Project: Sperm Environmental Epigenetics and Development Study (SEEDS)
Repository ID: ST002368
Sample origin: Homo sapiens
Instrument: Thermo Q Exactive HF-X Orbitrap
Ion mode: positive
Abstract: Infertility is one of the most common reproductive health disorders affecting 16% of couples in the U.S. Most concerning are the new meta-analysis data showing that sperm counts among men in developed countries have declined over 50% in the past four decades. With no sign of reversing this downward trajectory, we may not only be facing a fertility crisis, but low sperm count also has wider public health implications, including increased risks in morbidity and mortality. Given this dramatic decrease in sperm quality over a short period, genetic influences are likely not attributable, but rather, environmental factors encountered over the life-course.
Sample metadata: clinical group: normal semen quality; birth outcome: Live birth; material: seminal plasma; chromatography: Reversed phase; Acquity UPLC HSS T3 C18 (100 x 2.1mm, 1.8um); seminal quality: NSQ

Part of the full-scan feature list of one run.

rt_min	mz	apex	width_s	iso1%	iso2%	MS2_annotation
16.00	120.979	3.6e7	12	-	-
16.05	353.266	6.6e8	4	-	-
16.10	120.979	3.8e7	15	-	-
16.13	118.123	5.9e7	20	-	-
16.18	353.266	3.4e9	4	21	2
16.18	313.273	1.2e9	4	20	2
16.18	331.284	7.1e8	4	21	-
16.18	239.237	1.1e8	4	16	-	C16H31O+
16.18	683.543	6.4e7	4	41	-
16.18	271.263	5.2e7	4	18	-	C17H35O2+
16.18	524.383	4.8e7	7	39	-
16.18	88.315	3.4e7	9	-	-
16.18	341.268	3.1e7	4	20	-
16.18	95.086	3.0e7	4	-	-
16.25	166.985	7.5e7	14	-	-
16.25	134.118	3.7e7	26	-	-
16.25	168.980	3.0e7	12	-	-
16.27	482.324	8.6e7	5	-	-
16.27	118.123	5.8e7	8	-	-
16.32	327.229	3.5e7	6	-	-
16.35	120.979	3.9e7	12	-	-
16.35	167.983	3.5e7	12	-	-
16.38	379.282	9.7e7	6	22	2
16.43	139.073	4.8e7	20	-	-
16.43	120.979	4.7e7	20	-	-
16.43	134.118	4.0e7	8	-	-
16.46	166.985	9.5e7	9	3	39
16.46	367.282	7.1e7	5	-	-
16.48	118.123	7.0e7	26	-	-
16.48	167.983	4.8e7	9	-	-
16.61	168.980	4.2e7	13	-	-
16.61	134.118	3.8e7	10	-	-
16.69	381.297	3.7e9	6	23	3
16.69	341.305	3.9e8	6	22	2
16.69	359.315	2.4e8	7	22	-
16.69	739.606	7.5e7	7	-	-
16.69	267.268	3.7e7	6	-	-	C18H35O+
16.76	87.080	1.0e8	43	-	-
16.76	139.073	3.1e7	12	-	-
16.76	101.096	3.0e7	24	-	-
